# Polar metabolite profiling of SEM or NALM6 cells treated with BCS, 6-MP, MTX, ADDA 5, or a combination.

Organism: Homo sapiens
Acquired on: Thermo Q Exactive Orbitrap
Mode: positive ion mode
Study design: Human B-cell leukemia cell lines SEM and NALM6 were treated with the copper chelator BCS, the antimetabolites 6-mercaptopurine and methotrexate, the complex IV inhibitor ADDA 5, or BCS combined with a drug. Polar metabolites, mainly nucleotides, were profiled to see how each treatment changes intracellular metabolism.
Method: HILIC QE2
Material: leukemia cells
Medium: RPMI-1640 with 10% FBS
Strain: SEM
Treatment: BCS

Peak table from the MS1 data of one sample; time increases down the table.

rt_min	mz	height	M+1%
7.99	222.061	1.0e5	-
8.02	385.128	5.9e5	-
8.02	403.097	5.7e5	20
8.02	525.146	5.3e5	-
8.02	370.074	4.6e5	-
8.02	146.081	3.1e5	-
8.02	444.124	2.6e5	-
8.02	393.113	2.5e5	-
8.02	416.083	1.6e5	-
8.02	512.097	1.3e5	-
8.02	165.066	1.2e5	-
8.04	348.092	1.1e6	10
8.04	367.017	1.5e5	-
8.04	223.071	1.5e5	-
8.04	130.159	1.3e5	-
8.07	172.061	1.1e6	-
8.07	286.103	7.9e5	-
8.07	810.132	5.0e5	34
8.07	280.102	4.5e5	-
8.07	244.129	2.9e5	-
8.07	242.113	2.7e5	-
8.07	215.055	2.7e5	-
8.07	346.087	2.5e5	-
8.07	224.076	2.3e5	-
8.07	302.098	1.4e5	-
8.07	292.066	1.4e5	-
8.07	680.478	1.3e5	-
8.07	164.067	1.3e5	-
8.09	234.097	1.1e6	-
8.09	417.113	5.8e5	-
8.09	247.129	5.7e5	-
8.09	376.134	1.5e5	-
8.09	346.076	1.4e5	-
8.09	74.060	1.3e5	-
8.09	426.096	1.3e5	-
8.09	207.061	1.3e5	-
8.09	449.140	1.0e5	-
8.09	297.070	1.0e5	-
8.12	384.092	4.6e5	-
8.12	74.024	3.5e5	-
8.12	154.044	3.4e5	-
8.12	167.052	2.7e5	-
8.12	278.027	2.4e5	-
8.12	426.987	2.3e5	-
8.12	334.113	2.2e5	-
8.12	386.994	1.3e5	-
8.12	75.026	1.3e5	-
8.12	420.318	1.3e5	-
8.14	422.031	2.9e5	-
8.14	181.058	2.6e5	-
8.16	140.071	5.7e5	-
8.16	375.082	2.9e5	34
8.16	307.039	1.8e5	-
8.16	305.134	1.8e5	-
8.16	81.045	1.7e5	-
8.16	397.065	1.6e5	-
8.19	149.035	1.0e6	-
8.19	109.040	7.4e5	-
8.19	279.118	6.2e5	-
8.19	111.055	3.6e5	-
8.19	168.042	2.3e5	-
8.19	158.081	2.1e5	-
8.19	753.099	1.7e5	-
8.19	108.032	1.1e5	-
8.19	208.072	1.1e5	-
8.21	204.064	6.4e5	-
8.21	169.061	5.9e5	-
8.21	186.053	4.0e5	-
8.21	138.032	2.2e5	-
8.21	128.071	1.6e5	-
8.21	433.330	1.5e5	-
8.21	227.183	1.5e5	-
8.21	288.118	1.1e5	-
8.21	256.081	1.1e5	-
8.24	344.090	9.9e5	-
8.24	216.050	8.1e5	-
8.24	271.092	7.9e5	-
8.24	295.113	6.5e5	-
8.24	243.047	5.7e5	-
8.24	227.102	5.4e5	-
8.24	151.050	4.5e5	-
8.24	221.065	2.6e5	-
8.24	291.021	2.5e5	-
8.24	185.049	2.4e5	-
8.24	347.089	1.8e5	-
8.24	301.066	1.7e5	-
8.24	244.092	1.7e5	-
8.24	231.145	1.5e5	-
8.24	441.057	1.3e5	-
8.24	466.091	1.2e5	-
8.26	98.984	5.9e5	-
8.26	377.118	4.6e5	-
8.26	262.103	3.8e5	-
8.26	88.039	3.5e5	-
8.26	264.107	3.0e5	-
8.26	306.014	2.1e5	-
8.26	303.118	1.7e5	-
8.26	95.060	1.4e5	-
8.26	332.108	1.4e5	-
8.29	173.021	1.0e6	-
